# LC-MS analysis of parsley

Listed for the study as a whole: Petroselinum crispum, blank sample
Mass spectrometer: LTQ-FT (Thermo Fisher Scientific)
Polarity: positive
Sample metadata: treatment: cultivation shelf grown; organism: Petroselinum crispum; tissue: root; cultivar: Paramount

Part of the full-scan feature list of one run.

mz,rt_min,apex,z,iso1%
614.3011,47.73,8.3e4,-,-
691.0858,47.73,6.8e4,-,-
130.2342,47.73,4.6e4,-,-
519.1137,47.73,3.1e4,-,-
614.2888,47.76,7.9e4,-,-
652.1142,47.76,5.9e4,-,-
552.8603,47.79,6.4e4,-,-
502.6093,47.79,4.7e4,-,-
651.0865,47.79,3.5e4,-,-
650.9560,47.79,2.9e4,-,-
847.0650,47.82,3.9e4,-,-
483.7209,47.82,3.4e4,-,-
614.3244,47.85,1.0e5,-,-
502.6320,47.85,6.2e4,-,-
394.9252,47.85,5.4e4,-,-
1301.1407,47.85,4.5e4,-,-
1105.7508,47.85,4.4e4,-,-
651.0983,47.85,3.7e4,-,-
425.3009,47.85,3.4e4,-,-
368.5964,47.85,3.3e4,-,-
460.7404,47.85,3.3e4,-,-
966.1199,47.85,3.2e4,-,-
519.2119,47.87,8.6e4,-,-
962.2459,47.87,8.2e4,-,-
691.0731,47.87,7.8e4,-,-
562.0730,47.87,6.3e4,-,-
561.1967,47.87,6.0e4,-,-
560.3232,47.87,5.8e4,-,-
650.9597,47.87,5.3e4,-,-
481.1348,47.87,4.4e4,-,-
651.3491,47.87,4.4e4,1,28
651.0901,47.87,4.3e4,-,-
563.8336,47.87,4.0e4,-,-
691.1172,47.90,7.5e4,-,-
750.2043,47.90,6.8e4,-,-
130.2342,47.90,6.6e4,-,-
614.7395,47.90,6.5e4,-,-
747.0904,47.90,6.2e4,-,-
789.8345,47.90,5.2e4,-,-
748.6440,47.90,4.9e4,-,-
1382.1697,47.90,4.3e4,-,-
846.0695,47.90,3.6e4,-,-
519.5865,47.90,3.4e4,2,65
1343.8838,47.90,3.3e4,-,-
559.4525,47.90,2.8e4,-,-
614.3185,47.93,1.1e5,-,-
552.8915,47.93,8.8e4,-,-
517.7185,47.93,8.6e4,-,-
562.9519,47.93,8.0e4,-,-
1120.6143,47.93,6.5e4,-,-
502.6267,47.93,6.1e4,-,-
959.6809,47.93,5.9e4,-,-
1124.1133,47.93,5.8e4,-,-
518.4641,47.93,5.5e4,-,-
518.8377,47.93,4.0e4,-,-
839.1667,47.93,3.5e4,-,-
1348.9170,47.93,3.1e4,-,-
480.4927,47.93,2.9e4,-,-
1353.9931,47.93,2.9e4,-,-
845.0764,47.93,2.8e4,-,-
271.0585,47.96,9.5e4,1,24
964.8250,47.96,9.0e4,-,-
691.0958,47.96,7.6e4,-,-
843.0972,47.96,6.7e4,-,-
967.4177,47.96,6.6e4,-,-
673.2222,47.96,6.0e4,-,-
675.7496,47.96,5.6e4,-,-
677.0206,47.96,5.6e4,-,-
1127.6343,47.96,5.4e4,-,-
612.6472,47.96,5.1e4,-,-
789.8220,47.96,4.2e4,-,-
518.0910,47.96,3.9e4,-,-
651.1000,47.96,3.4e4,-,-
921.4540,47.96,3.1e4,-,-
481.7789,47.96,3.1e4,-,-
520.7139,47.96,3.0e4,-,-
651.0750,47.96,3.0e4,-,-
483.0717,47.96,2.9e4,-,-
691.0826,47.98,8.3e4,-,-
552.8702,47.98,8.3e4,-,-
516.9750,47.98,6.7e4,-,-
519.1140,47.98,5.4e4,1,32
1122.3603,47.98,5.0e4,-,-
1382.1208,47.98,4.6e4,-,-
610.5689,47.98,4.4e4,-,-
1125.8712,47.98,4.0e4,-,-
1105.7160,47.98,3.9e4,-,-
552.8474,47.98,3.8e4,-,-
651.2123,47.98,3.2e4,1,45
751.7708,47.98,2.9e4,-,-
614.3030,48.01,1.0e5,-,-
502.6134,48.01,5.3e4,-,-
655.1678,48.01,4.7e4,-,-
1302.1409,48.01,4.4e4,-,-
394.9143,48.01,4.4e4,-,-
495.1504,48.01,3.8e4,-,-
921.4324,48.01,3.3e4,-,-
130.2342,48.04,6.0e4,-,-
1301.3875,48.04,3.4e4,1,56
552.8632,48.07,7.9e4,-,-
502.6033,48.07,5.4e4,-,-
613.6915,48.07,4.0e4,-,-
921.4194,48.07,3.3e4,-,-
614.2915,48.10,9.4e4,-,-
789.7999,48.10,4.9e4,-,-
1382.1026,48.10,4.0e4,-,-
394.9053,48.10,3.8e4,-,-
425.2824,48.10,3.1e4,-,-
614.3098,48.12,9.2e4,-,-
552.8802,48.12,7.8e4,-,-
502.6199,48.12,5.2e4,-,-
394.9203,48.12,3.8e4,-,-
691.0746,48.15,7.6e4,-,-
532.1786,48.15,4.0e4,-,-
552.8513,48.15,3.0e4,-,-
715.1887,48.21,3.7e4,1,35
745.0946,48.21,3.1e4,-,-
767.2567,48.24,3.3e4,-,-
746.1031,48.26,3.1e4,-,-
1334.3282,48.32,3.1e4,-,-
753.2774,48.34,2.9e4,-,-
434.2024,48.38,4.6e4,1,16
417.1759,48.38,4.0e4,1,23
907.3049,48.41,3.8e4,1,69
552.8720,48.41,3.6e4,-,-
301.0707,48.48,5.2e4,-,-
437.1724,48.48,3.9e4,2,47
691.1059,48.48,3.8e4,-,-
552.8886,48.48,3.7e4,-,-
614.3005,48.55,4.6e4,-,-
797.2312,48.55,4.3e4,1,35
691.0831,48.55,3.9e4,-,-
552.8720,48.55,3.8e4,-,-
436.1646,48.55,3.3e4,-,-
504.2080,48.57,5.1e4,1,27
370.6385,48.57,4.9e4,2,29
740.2709,48.57,4.8e4,1,34
767.2561,48.64,3.5e4,1,48
552.8647,48.64,3.5e4,-,-
938.2822,48.66,3.4e4,-,-
665.1729,48.68,4.4e4,-,-
565.1194,48.73,6.5e4,1,31
614.3231,48.76,4.9e4,-,-
552.8926,48.76,4.2e4,-,-
691.1878,48.76,4.1e4,1,26
614.3302,48.76,3.9e4,-,-
301.0707,48.79,8.3e4,1,16
681.1174,48.81,7.7e4,1,30
614.3136,48.81,5.1e4,-,-
551.1401,48.81,4.7e4,-,-
691.1008,48.81,4.3e4,-,-
552.8835,48.81,4.3e4,-,-
1109.3006,48.81,3.3e4,1,52
775.1058,48.84,2.8e4,-,-
691.1160,48.86,4.0e4,-,-
429.1394,48.86,3.7e4,1,25
446.1659,48.89,1.1e5,1,18
691.0868,48.89,3.8e4,-,-
937.2778,48.96,7.0e4,-,-
522.2913,48.96,3.5e4,1,34
552.8641,49.01,4.0e4,-,-
771.2134,49.04,2.9e4,1,38
691.1198,49.09,3.2e4,-,-
552.9004,49.09,2.8e4,-,-
540.1939,49.09,2.8e4,2,44
590.2811,49.11,9.8e4,1,29
573.2544,49.11,6.4e4,1,31
614.3118,49.11,4.5e4,-,-
691.0988,49.11,3.7e4,-,-
552.8868,49.11,3.6e4,-,-
687.2291,49.14,3.1e4,1,41
525.1775,49.20,6.6e4,2,49
552.8636,49.20,3.7e4,-,-
370.6385,49.22,6.0e4,2,41
614.2977,49.22,4.5e4,-,-
691.0819,49.22,4.0e4,-,-
740.2710,49.24,5.7e4,1,29
892.2570,49.24,3.7e4,2,96
552.8504,49.27,3.5e4,-,-
1387.3088,49.29,3.4e4,1,65
502.6009,49.29,3.0e4,-,-
1473.3100,49.32,4.8e4,1,90
552.8581,49.32,4.3e4,-,-
525.1780,49.32,4.0e4,-,-
271.0601,49.32,3.9e4,1,18
584.2556,49.34,5.2e4,1,23
614.2872,49.34,4.8e4,-,-
607.1665,49.39,4.3e4,1,27
614.2959,49.39,4.3e4,-,-
552.8665,49.39,3.8e4,-,-
871.3398,49.41,3.9e4,1,44
691.0653,49.41,2.8e4,-,-
761.2300,49.44,3.8e4,1,53
691.0805,49.44,3.0e4,-,-
614.3082,49.47,3.5e4,-,-
614.3379,49.52,3.0e4,-,-
646.1982,49.60,8.7e4,1,28
565.1555,49.60,6.8e4,-,-
614.3252,49.62,3.6e4,-,-
691.1131,49.62,2.9e4,-,-
